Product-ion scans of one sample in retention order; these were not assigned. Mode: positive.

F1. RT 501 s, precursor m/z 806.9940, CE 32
60.081 41
86.096 188
125.000 122
184.073 999

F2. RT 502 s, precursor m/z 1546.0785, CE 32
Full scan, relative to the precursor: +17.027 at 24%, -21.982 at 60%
124.999 112
184.073 999
782.569 487
806.569 160
808.584 66

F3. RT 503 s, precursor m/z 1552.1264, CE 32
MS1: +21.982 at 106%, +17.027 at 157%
124.999 116
184.073 999
185.076 64

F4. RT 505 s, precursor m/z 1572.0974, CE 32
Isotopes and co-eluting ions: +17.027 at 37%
124.999 125
184.073 999
185.076 62
782.570 262
783.573 236
808.586 137
809.589 139

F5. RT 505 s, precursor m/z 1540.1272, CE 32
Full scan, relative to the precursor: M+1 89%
124.999 132
184.073 999
1540.127 622

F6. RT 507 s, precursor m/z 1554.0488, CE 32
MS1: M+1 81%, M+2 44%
109.101 46
117.070 53
119.085 55
124.999 66
131.085 74
184.073 526
185.076 46
623.503 879
624.505 59
649.519 999
650.522 66
764.523 628
790.539 782
791.543 56

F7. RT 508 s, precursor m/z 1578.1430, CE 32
124.999 128
184.073 999
758.570 42
820.585 44
1578.143 744

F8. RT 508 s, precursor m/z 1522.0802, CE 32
124.999 112
184.073 999
758.570 754
759.573 42

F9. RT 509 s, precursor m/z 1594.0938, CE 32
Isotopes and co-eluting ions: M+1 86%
124.999 107
184.073 999
758.569 538

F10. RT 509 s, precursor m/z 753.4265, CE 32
182.004 422
300.971 682
301.012 999
421.268 432

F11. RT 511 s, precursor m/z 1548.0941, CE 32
124.999 110
184.073 999
758.570 568
784.585 156

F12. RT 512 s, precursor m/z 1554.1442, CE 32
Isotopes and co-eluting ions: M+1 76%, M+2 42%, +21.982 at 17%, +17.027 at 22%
124.999 120
184.073 999
623.503 129
649.519 144
758.569 42
764.523 88
790.538 101
1554.142 748

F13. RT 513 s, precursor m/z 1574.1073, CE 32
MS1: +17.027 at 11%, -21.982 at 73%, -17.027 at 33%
124.999 113
184.073 999
784.585 279
808.585 168
809.588 58
810.599 147
834.601 44

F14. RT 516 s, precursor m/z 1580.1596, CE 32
124.999 137
184.073 999
185.076 62
834.601 41

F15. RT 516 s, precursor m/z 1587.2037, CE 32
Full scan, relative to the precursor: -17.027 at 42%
124.999 126
184.073 999
185.076 61
1587.208 41

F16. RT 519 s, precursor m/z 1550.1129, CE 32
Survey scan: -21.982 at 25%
124.999 126
184.073 999
185.076 59
834.601 360
835.604 397

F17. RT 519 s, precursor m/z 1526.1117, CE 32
124.999 110
184.073 999
810.601 672
811.603 41

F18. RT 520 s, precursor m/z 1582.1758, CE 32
124.999 128
184.073 999
185.076 64

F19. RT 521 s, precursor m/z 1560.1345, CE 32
124.999 113
184.073 999
185.076 63
810.601 388
811.605 381

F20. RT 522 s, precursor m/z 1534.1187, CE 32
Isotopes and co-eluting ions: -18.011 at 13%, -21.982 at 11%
124.999 113
184.073 999
810.601 751
811.604 63

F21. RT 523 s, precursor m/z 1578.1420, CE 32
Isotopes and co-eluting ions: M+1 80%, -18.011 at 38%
125.000 112
184.073 999
760.586 99
786.602 438

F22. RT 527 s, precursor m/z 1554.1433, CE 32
124.999 110
184.073 999
786.601 760
787.605 40

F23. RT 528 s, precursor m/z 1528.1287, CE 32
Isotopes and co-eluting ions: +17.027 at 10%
124.999 106
184.073 999
185.076 61
760.585 388
761.589 338

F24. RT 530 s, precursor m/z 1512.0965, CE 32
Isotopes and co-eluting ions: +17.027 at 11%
109.101 60
119.085 43
341.304 262
603.534 999
604.538 56
627.534 833
628.538 55
744.554 488
768.554 699
769.555 44

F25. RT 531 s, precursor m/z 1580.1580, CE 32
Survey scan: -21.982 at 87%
124.999 108
184.073 999
812.617 580
862.635 45

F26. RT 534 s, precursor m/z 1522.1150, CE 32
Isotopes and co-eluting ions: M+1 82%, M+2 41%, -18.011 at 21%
105.070 44
107.085 41
109.101 53
119.085 44
121.101 53
125.000 51
184.073 500
185.076 47
294.315 44
341.305 66
361.273 205
387.289 63
392.292 229
603.534 169
611.541 74
629.550 999
744.556 79
752.559 432
770.570 549
778.574 127

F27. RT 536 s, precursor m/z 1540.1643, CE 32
125.000 102
184.073 999
788.617 660

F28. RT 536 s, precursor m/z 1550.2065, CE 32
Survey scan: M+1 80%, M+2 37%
124.999 121
184.073 999
1550.205 747

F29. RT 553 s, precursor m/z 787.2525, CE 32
86.096 166
124.999 99
184.073 999

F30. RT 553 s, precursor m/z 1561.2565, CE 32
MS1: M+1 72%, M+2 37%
124.999 104
184.073 999
787.669 502

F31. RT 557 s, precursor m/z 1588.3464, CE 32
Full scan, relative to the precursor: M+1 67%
124.999 121
184.073 999
185.076 53
801.685 45

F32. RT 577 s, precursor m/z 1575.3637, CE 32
184.073 49
251.079 92
252.268 87
264.268 999
265.272 205
282.279 108
331.045 141
614.623 42
632.634 659
633.637 471
953.538 43

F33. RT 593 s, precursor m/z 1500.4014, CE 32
149.044 336
167.055 536
221.084 398
225.043 714
239.095 837
240.095 169
283.028 176
285.008 304
295.102 254
299.061 925
300.062 264
355.069 999
356.071 325
357.066 153
359.028 419
369.120 159
429.087 728
430.088 272
503.106 323
601.519 150
602.519 150
629.552 152

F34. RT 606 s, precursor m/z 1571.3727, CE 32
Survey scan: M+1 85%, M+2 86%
109.101 161
119.085 43
121.101 100
123.080 42
123.116 131
135.116 66
163.148 46
184.073 108
213.637 142
239.236 43
263.236 100
265.253 49
300.992 72
314.089 41
575.503 897
576.501 111
577.518 727
601.519 905
602.515 49
857.754 92
874.787 999
875.780 92

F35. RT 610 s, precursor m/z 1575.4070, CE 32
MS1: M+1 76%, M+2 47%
109.101 145
121.101 117
123.116 60
135.117 94
184.072 135
194.974 61
217.209 96
265.251 91
354.303 51
389.705 58
575.497 100
577.517 343
596.657 52
601.521 82
603.534 999
605.543 175
645.067 53
876.796 226
902.820 536
903.811 64
960.184 64
981.985 53

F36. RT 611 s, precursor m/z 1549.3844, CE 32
109.101 84
121.101 66
135.116 74
265.252 94
577.518 999
578.522 561
603.534 577
604.538 333
876.802 370
877.805 427

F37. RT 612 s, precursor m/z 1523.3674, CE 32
109.101 88
111.116 48
123.116 115
132.764 50
135.116 55
172.964 56
184.073 99
200.333 50
239.237 66
301.000 170
419.160 45
551.500 435
552.510 246
577.517 999
578.521 718
680.357 51
850.787 416
851.787 426
946.777 51
1105.297 53

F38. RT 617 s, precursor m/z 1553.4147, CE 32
107.085 93
109.101 140
120.289 70
121.101 131
135.116 84
149.132 74
184.072 117
216.698 122
300.995 104
577.522 377
578.521 140
603.531 468
604.536 274
605.549 999
606.554 625
616.393 71
631.562 267
632.568 143
663.167 68
739.571 76
904.830 536
905.837 593

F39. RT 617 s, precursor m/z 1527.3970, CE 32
109.101 197
121.100 54
123.116 92
135.117 80
184.072 107
239.237 48
265.252 63
301.002 173
387.529 44
577.420 60
577.519 888
578.521 580
579.534 677
580.538 388
603.532 60
605.549 999
606.553 587
878.816 580
879.823 628
904.820 53
905.827 77
1449.201 47

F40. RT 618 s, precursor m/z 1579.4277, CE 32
109.101 511
121.101 418
184.073 999
214.333 534
300.981 270
577.517 708
578.522 435
579.534 269
601.517 336
603.535 697
604.537 469
605.547 903
606.553 599
631.564 875
632.570 581
633.576 241
878.818 273
879.813 288
904.835 307
905.834 371
930.844 667
931.845 702

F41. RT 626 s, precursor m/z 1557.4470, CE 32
109.101 174
111.117 121
121.101 138
123.117 207
150.931 112
157.287 129
184.073 743
217.447 152
265.251 153
420.804 115
575.498 129
577.520 782
578.521 524
605.547 937
606.553 455
607.564 842
608.563 557
633.583 913
634.587 563
906.848 820
907.862 999
1024.663 137

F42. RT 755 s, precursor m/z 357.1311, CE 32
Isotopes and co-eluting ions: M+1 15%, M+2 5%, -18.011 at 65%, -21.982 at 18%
68.011 39
69.070 48
81.070 60
83.086 42
90.977 52
95.085 58
97.065 73
101.060 45
109.064 57
109.101 43
111.044 56
113.060 59
123.081 43
135.080 38
137.059 41
147.117 37
169.085 66
225.052 76
268.845 39
300.974 73
339.292 37
357.131 999

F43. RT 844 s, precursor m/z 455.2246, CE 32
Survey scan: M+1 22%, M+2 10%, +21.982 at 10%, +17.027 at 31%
95.049 415
95.092 321
97.065 597
99.044 323
107.086 315
109.101 509
123.041 846
123.080 563
137.058 514
139.072 437
153.090 331
179.105 459
181.083 648
193.083 405
209.078 809
217.246 493
223.093 338
225.110 300
251.124 358
267.119 792
325.161 999
341.703 305

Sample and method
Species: Mus musculus
Acquired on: Thermo Q Exactive HF hybrid Orbitrap
Sample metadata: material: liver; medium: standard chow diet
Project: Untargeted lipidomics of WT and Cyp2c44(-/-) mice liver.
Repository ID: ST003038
